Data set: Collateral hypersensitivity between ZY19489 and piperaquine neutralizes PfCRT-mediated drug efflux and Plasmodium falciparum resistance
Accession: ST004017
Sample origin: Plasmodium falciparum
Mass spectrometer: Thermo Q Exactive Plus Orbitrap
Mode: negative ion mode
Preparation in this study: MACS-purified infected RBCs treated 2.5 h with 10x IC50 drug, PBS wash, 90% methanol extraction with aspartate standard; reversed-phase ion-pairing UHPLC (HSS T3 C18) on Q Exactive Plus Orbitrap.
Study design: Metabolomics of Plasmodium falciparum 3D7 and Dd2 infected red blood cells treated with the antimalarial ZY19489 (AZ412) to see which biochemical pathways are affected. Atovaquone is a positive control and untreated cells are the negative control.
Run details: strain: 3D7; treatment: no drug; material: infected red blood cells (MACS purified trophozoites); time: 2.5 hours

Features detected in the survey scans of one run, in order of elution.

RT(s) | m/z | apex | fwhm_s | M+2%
1244 | 450.288 | 1.4e5 | 20 | -
1244 | 440.323 | 1.3e5 | 16 | -
1244 | 480.455 | 1.0e5 | 13 | -
1244 | 309.256 | 9.1e4 | 5 | -
1244 | 394.275 | 8.8e4 | 8 | -
1244 | 444.346 | 6.1e4 | 11 | -
1244 | 418.293 | 6.0e4 | 5 | -
1244 | 540.440 | 5.7e4 | 11 | -
1245 | 279.165 | 5.7e5 | 5 | -
1245 | 526.461 | 3.2e5 | 15 | -
1245 | 469.403 | 1.4e5 | 11 | -
1245 | 493.366 | 1.4e5 | 13 | -
1245 | 388.228 | 8.5e4 | 6 | -
1245 | 272.224 | 8.0e4 | 6 | -
1245 | 470.370 | 7.4e4 | 11 | -
1245 | 420.325 | 6.2e4 | 34 | -
1245 | 461.341 | 5.8e4 | 15 | -
1245 | 362.248 | 1.3e5 | 6 | -
1245 | 372.277 | 1.2e5 | 8 | -
1245 | 390.249 | 9.2e4 | 5 | -
1246 | 430.282 | 2.3e5 | 7 | -
1246 | 384.297 | 9.4e4 | 19 | -
1246 | 508.414 | 6.0e4 | 10 | -
1246 | 663.582 | 5.8e4 | 2 | -
1246 | 264.198 | 2.9e5 | 10 | -
1246 | 307.240 | 7.1e4 | 10 | -
1246 | 473.325 | 6.7e4 | 7 | -
1246 | 451.392 | 6.3e4 | 4 | -
1247 | 373.272 | 3.6e5 | 6 | -
1247 | 325.287 | 2.7e5 | 5 | -
1247 | 414.288 | 1.6e5 | 10 | -
1247 | 461.317 | 1.4e5 | 23 | -
1247 | 331.242 | 1.2e5 | 10 | -
1247 | 435.325 | 1.0e5 | 71 | -
1247 | 449.188 | 6.6e4 | 6 | -
1247 | 317.213 | 6.2e4 | 5 | -
1248 | 334.288 | 1.6e5 | 6 | -
1248 | 341.282 | 1.2e5 | 19 | -
1248 | 390.339 | 1.1e5 | 5 | -
1248 | 375.250 | 8.0e4 | 8 | -
